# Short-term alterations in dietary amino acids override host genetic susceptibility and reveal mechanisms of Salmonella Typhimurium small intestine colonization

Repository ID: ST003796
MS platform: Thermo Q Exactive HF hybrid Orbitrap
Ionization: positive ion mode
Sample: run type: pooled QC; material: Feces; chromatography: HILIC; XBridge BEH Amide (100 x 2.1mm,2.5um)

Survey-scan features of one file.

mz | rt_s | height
297.080 | 369 | 4.8e5
365.067 | 369 | 4.4e5
298.025 | 369 | 3.2e5
771.921 | 369 | 3.1e5
228.022 | 370 | 2.2e6
431.984 | 370 | 1.3e6
567.959 | 370 | 7.5e5
635.946 | 370 | 5.3e5
703.933 | 370 | 4.8e5
223.034 | 370 | 3.5e5
245.016 | 370 | 2.9e5
770.851 | 372 | 1.9e6
838.838 | 372 | 1.4e6
363.996 | 372 | 1.1e6
499.971 | 372 | 1.1e6
906.825 | 372 | 9.8e5
974.813 | 372 | 6.7e5
804.844 | 372 | 4.7e5
736.857 | 372 | 4.7e5
1042.799 | 372 | 3.6e5
411.114 | 372 | 3.0e5
702.863 | 372 | 2.3e6
372.103 | 372 | 7.4e5
872.832 | 372 | 3.7e5
305.961 | 374 | 2.7e6
237.973 | 374 | 1.6e6
373.948 | 374 | 1.4e6
441.936 | 374 | 1.1e6
509.923 | 374 | 7.6e5
577.910 | 374 | 6.0e5
645.898 | 374 | 4.8e5
655.333 | 374 | 3.8e5
713.885 | 374 | 3.8e5
440.090 | 374 | 3.5e5
781.873 | 374 | 3.3e5
148.004 | 375 | 2.6e6
225.146 | 375 | 5.9e5
639.274 | 375 | 3.5e5
617.293 | 377 | 1.2e6
270.156 | 377 | 1.0e6
184.095 | 377 | 5.8e5
154.095 | 377 | 4.2e5
132.113 | 377 | 3.2e5
868.438 | 378 | 5.1e5
879.429 | 378 | 2.9e5
857.448 | 379 | 1.0e6
160.097 | 379 | 4.5e5
184.058 | 379 | 2.8e5
695.378 | 381 | 7.1e5
200.140 | 381 | 4.1e5
497.134 | 383 | 4.2e5
319.100 | 383 | 3.4e5
259.093 | 384 | 1.9e6
280.129 | 384 | 1.1e6
401.287 | 384 | 8.7e5
312.153 | 385 | 1.8e6
282.142 | 385 | 1.7e6
389.132 | 385 | 1.6e6
302.111 | 385 | 1.4e6
417.246 | 385 | 1.4e6
266.160 | 385 | 1.2e6
260.161 | 385 | 1.1e6
290.171 | 385 | 8.2e5
294.144 | 385 | 6.4e5
277.089 | 385 | 5.7e5
539.280 | 385 | 5.6e5
281.074 | 385 | 5.5e5
366.095 | 385 | 5.0e5
555.254 | 385 | 4.8e5
272.161 | 385 | 4.2e5
221.042 | 385 | 3.9e5
243.134 | 385 | 3.7e5
346.137 | 385 | 3.7e5
367.195 | 385 | 3.5e5
553.296 | 385 | 3.3e5
285.102 | 385 | 3.2e5
769.385 | 385 | 3.1e5
592.307 | 387 | 2.1e6
353.180 | 387 | 1.4e6
570.325 | 387 | 1.4e6
317.182 | 387 | 1.4e6
331.197 | 387 | 1.3e6
383.116 | 387 | 1.3e6
233.150 | 387 | 9.9e5
384.115 | 387 | 6.9e5
383.190 | 387 | 5.5e5
381.211 | 387 | 4.4e5
514.229 | 387 | 4.3e5
325.053 | 387 | 4.0e5
316.187 | 387 | 3.8e5
283.127 | 387 | 3.8e5
666.343 | 387 | 3.7e5
244.079 | 387 | 3.4e5
242.096 | 387 | 3.2e5
349.139 | 387 | 3.2e5
495.244 | 387 | 3.1e5
492.247 | 387 | 3.1e5
407.265 | 387 | 3.0e5
661.353 | 387 | 2.9e5
214.130 | 388 | 2.7e6
246.145 | 388 | 2.3e6
295.129 | 388 | 8.6e5
482.259 | 388 | 6.3e5
143.082 | 388 | 6.2e5
365.180 | 388 | 5.2e5
524.269 | 388 | 5.1e5
411.222 | 388 | 4.9e5
442.170 | 388 | 4.2e5
284.101 | 388 | 3.8e5
488.271 | 388 | 3.4e5
317.111 | 388 | 3.2e5
114.066 | 388 | 3.2e5
389.239 | 388 | 2.9e5
233.063 | 388 | 2.9e5
244.112 | 389 | 6.6e5
326.169 | 389 | 6.6e5
523.285 | 389 | 4.8e5
502.287 | 389 | 2.9e5
420.188 | 389 | 2.9e5
304.187 | 390 | 5.2e5
486.200 | 390 | 4.3e5
209.104 | 390 | 3.7e5
464.218 | 390 | 3.6e5
156.033 | 392 | 1.2e6
452.248 | 392 | 1.2e6
402.235 | 392 | 4.5e5
424.217 | 392 | 4.1e5
297.145 | 392 | 3.3e5
229.119 | 392 | 3.2e5
628.330 | 393 | 2.6e6
650.312 | 393 | 2.5e6
460.277 | 393 | 1.6e6
637.866 | 393 | 1.3e6
430.266 | 393 | 8.7e5
208.181 | 393 | 7.1e5
239.114 | 393 | 6.8e5
648.857 | 393 | 5.1e5
687.404 | 393 | 4.3e5
225.146 | 393 | 3.9e5
178.015 | 393 | 3.7e5
212.105 | 393 | 3.4e5
544.241 | 393 | 3.3e5
219.098 | 393 | 3.1e5
462.233 | 393 | 2.9e5
472.277 | 394 | 2.1e6
241.116 | 394 | 2.0e6
953.603 | 394 | 7.7e5
251.106 | 394 | 5.6e5
504.319 | 394 | 5.1e5
354.164 | 394 | 4.9e5
359.132 | 394 | 4.6e5
337.150 | 394 | 4.4e5
266.075 | 394 | 4.0e5
401.287 | 394 | 3.9e5
397.169 | 394 | 3.1e5
379.195 | 394 | 3.1e5
190.108 | 396 | 2.4e6
253.118 | 396 | 1.5e6
302.171 | 396 | 1.4e6
312.153 | 396 | 1.2e6
477.305 | 396 | 1.1e6
332.182 | 396 | 1.0e6
375.187 | 396 | 5.9e5
468.243 | 396 | 5.3e5
120.081 | 396 | 3.8e5
271.140 | 396 | 2.9e5
1003.053 | 396 | 2.8e5
417.234 | 396 | 2.8e5
383.116 | 397 | 1.6e6
344.182 | 397 | 1.1e6
587.340 | 397 | 8.3e5
324.154 | 397 | 8.0e5
346.197 | 397 | 6.5e5
446.261 | 397 | 6.0e5
884.439 | 397 | 5.9e5
366.166 | 397 | 5.9e5
609.323 | 397 | 5.6e5
357.213 | 397 | 5.2e5
73.537 | 397 | 4.3e5
644.434 | 397 | 4.2e5
378.167 | 397 | 3.9e5
321.116 | 397 | 3.8e5
510.304 | 397 | 3.5e5
244.079 | 397 | 3.3e5
173.092 | 399 | 2.1e6
373.281 | 399 | 1.6e6
328.187 | 399 | 8.6e5
207.080 | 399 | 8.5e5
258.134 | 399 | 5.5e5
615.335 | 399 | 5.4e5
198.097 | 399 | 5.3e5
257.150 | 399 | 5.2e5
230.139 | 399 | 4.7e5
498.340 | 399 | 4.6e5
343.198 | 399 | 4.5e5
637.317 | 399 | 4.5e5
409.206 | 399 | 4.1e5
349.151 | 399 | 4.0e5
387.224 | 399 | 3.7e5
377.192 | 399 | 3.6e5
463.218 | 399 | 3.3e5
248.149 | 399 | 3.3e5
340.148 | 399 | 3.3e5
155.082 | 399 | 3.0e5
461.260 | 399 | 2.8e5
353.180 | 400 | 2.1e6
184.072 | 400 | 1.8e6
331.197 | 400 | 1.4e6
197.090 | 400 | 1.1e6
616.366 | 400 | 1.1e6
333.156 | 400 | 8.8e5
141.066 | 400 | 8.3e5
260.161 | 400 | 7.0e5
282.143 | 400 | 5.3e5
638.348 | 400 | 5.0e5
724.351 | 400 | 4.2e5
211.072 | 400 | 3.9e5
229.062 | 400 | 3.6e5
369.174 | 400 | 3.1e5
381.211 | 400 | 3.0e5
334.140 | 401 | 1.3e6
130.050 | 401 | 1.1e6
214.127 | 401 | 9.5e5
211.105 | 401 | 6.4e5
477.213 | 401 | 4.2e5
70.065 | 401 | 2.9e5
551.282 | 403 | 2.3e6
230.096 | 403 | 1.9e6
277.089 | 403 | 1.1e6
478.264 | 403 | 9.4e5
875.496 | 403 | 4.9e5
188.103 | 403 | 4.6e5
258.156 | 403 | 4.3e5
486.365 | 403 | 3.5e5
729.423 | 403 | 2.9e5
731.354 | 404 | 1.6e6
143.082 | 404 | 1.2e6
362.192 | 404 | 6.7e5
456.282 | 404 | 5.3e5
154.098 | 404 | 4.4e5
368.073 | 404 | 3.9e5
320.182 | 404 | 3.5e5
290.171 | 405 | 1.4e6
127.050 | 405 | 5.2e5
338.087 | 405 | 3.8e5
435.271 | 405 | 2.8e5
148.043 | 407 | 1.6e6
284.161 | 407 | 1.5e6
294.147 | 407 | 1.0e6
215.150 | 407 | 9.3e5
292.202 | 407 | 6.6e5
489.268 | 407 | 5.1e5
283.128 | 407 | 4.2e5
136.062 | 407 | 4.2e5
495.329 | 407 | 3.3e5
266.160 | 408 | 1.3e6
134.081 | 408 | 8.6e5
332.182 | 408 | 7.3e5
559.309 | 408 | 5.6e5
458.261 | 408 | 3.7e5
429.235 | 408 | 2.8e5
219.011 | 409 | 1.7e6
120.011 | 409 | 1.0e6
258.145 | 409 | 6.1e5
323.004 | 409 | 5.9e5
315.166 | 409 | 5.4e5
620.964 | 409 | 5.1e5
320.124 | 409 | 4.6e5
625.919 | 409 | 3.7e5
430.266 | 409 | 3.6e5
304.187 | 409 | 3.0e5
212.103 | 410 | 2.3e6
305.134 | 410 | 1.1e6
319.140 | 410 | 4.2e5
223.966 | 410 | 3.8e5
616.819 | 412 | 1.5e6
247.140 | 412 | 1.3e6
294.101 | 412 | 8.7e5
530.282 | 412 | 6.5e5
449.206 | 412 | 5.4e5
122.027 | 412 | 4.1e5
259.104 | 412 | 3.9e5
430.229 | 412 | 3.2e5
260.161 | 413 | 2.1e6
190.098 | 413 | 1.7e6
342.130 | 413 | 1.6e6
276.155 | 413 | 1.1e6
240.036 | 413 | 1.1e6
277.118 | 413 | 6.4e5
146.081 | 413 | 5.0e5
407.229 | 413 | 4.6e5
192.033 | 413 | 4.2e5
279.155 | 413 | 3.6e5
361.208 | 413 | 3.4e5
615.324 | 413 | 3.1e5
258.109 | 415 | 1.8e6
229.118 | 415 | 1.7e6
239.103 | 415 | 1.0e6
458.309 | 415 | 9.7e5
322.213 | 415 | 5.9e5
280.090 | 415 | 4.8e5
269.111 | 415 | 3.8e5
329.182 | 415 | 3.6e5
298.138 | 415 | 2.8e5
510.304 | 416 | 1.1e6
268.127 | 416 | 7.5e5
228.134 | 416 | 7.1e5
278.117 | 416 | 6.1e5
256.082 | 416 | 6.0e5
230.114 | 416 | 5.9e5
348.177 | 416 | 5.6e5
272.134 | 416 | 4.5e5
373.281 | 416 | 4.3e5
391.219 | 416 | 3.8e5
325.149 | 416 | 3.7e5
255.107 | 416 | 3.6e5
401.287 | 417 | 6.2e5
377.214 | 417 | 4.7e5
279.101 | 417 | 4.7e5
354.213 | 417 | 3.9e5
984.487 | 417 | 3.5e5
876.951 | 417 | 3.2e5
217.130 | 419 | 2.3e6
219.134 | 419 | 1.3e6
290.171 | 419 | 1.2e6
902.733 | 419 | 1.2e6
902.483 | 419 | 8.2e5
485.251 | 419 | 5.8e5
301.151 | 419 | 4.5e5
902.232 | 419 | 4.2e5
903.234 | 419 | 4.0e5
421.241 | 419 | 3.4e5
206.165 | 420 | 1.4e6
423.271 | 420 | 1.4e6
154.059 | 420 | 1.3e6
136.048 | 420 | 7.1e5
285.128 | 420 | 5.2e5
389.203 | 420 | 5.1e5
320.181 | 420 | 4.8e5
253.166 | 420 | 4.8e5
132.462 | 420 | 4.0e5
460.240 | 420 | 3.9e5
131.694 | 420 | 3.8e5
697.249 | 420 | 3.8e5
455.240 | 420 | 3.5e5
412.245 | 420 | 3.5e5
390.187 | 420 | 3.3e5
264.143 | 420 | 3.1e5
133.074 | 421 | 2.7e6
205.118 | 421 | 1.5e6
367.205 | 421 | 1.5e6
109.076 | 421 | 1.2e6
114.066 | 421 | 1.1e6
375.187 | 421 | 1.1e6
318.166 | 421 | 9.6e5
281.113 | 423 | 2.7e6
771.387 | 423 | 6.0e5
448.251 | 423 | 3.1e5
509.276 | 424 | 1.4e6
317.182 | 424 | 6.9e5
145.097 | 424 | 6.2e5
387.271 | 424 | 5.5e5
521.806 | 424 | 4.7e5
110.027 | 424 | 4.0e5
685.460 | 424 | 3.9e5
581.292 | 424 | 3.9e5
461.224 | 424 | 3.9e5
411.208 | 424 | 3.6e5
356.120 | 424 | 3.4e5
443.180 | 424 | 3.0e5
133.083 | 424 | 2.8e5
632.377 | 426 | 1.6e6
254.112 | 426 | 8.3e5
264.101 | 426 | 5.0e5
225.098 | 426 | 4.6e5
147.022 | 426 | 4.4e5
550.250 | 426 | 3.6e5
298.138 | 426 | 3.4e5
246.108 | 426 | 3.4e5
343.197 | 426 | 3.3e5
545.797 | 426 | 2.9e5
467.250 | 427 | 1.7e6
203.103 | 427 | 1.6e6
704.382 | 427 | 1.2e6
132.066 | 427 | 1.1e6
387.224 | 427 | 9.9e5
442.266 | 427 | 9.4e5
118.086 | 427 | 9.1e5
244.141 | 427 | 8.8e5
464.248 | 427 | 8.0e5
269.124 | 427 | 7.6e5
187.108 | 427 | 6.7e5
334.093 | 427 | 6.1e5
726.364 | 427 | 5.9e5
471.256 | 427 | 5.8e5
409.206 | 427 | 5.7e5
331.197 | 427 | 5.1e5
556.155 | 427 | 4.9e5
315.170 | 427 | 4.3e5
400.219 | 427 | 4.3e5
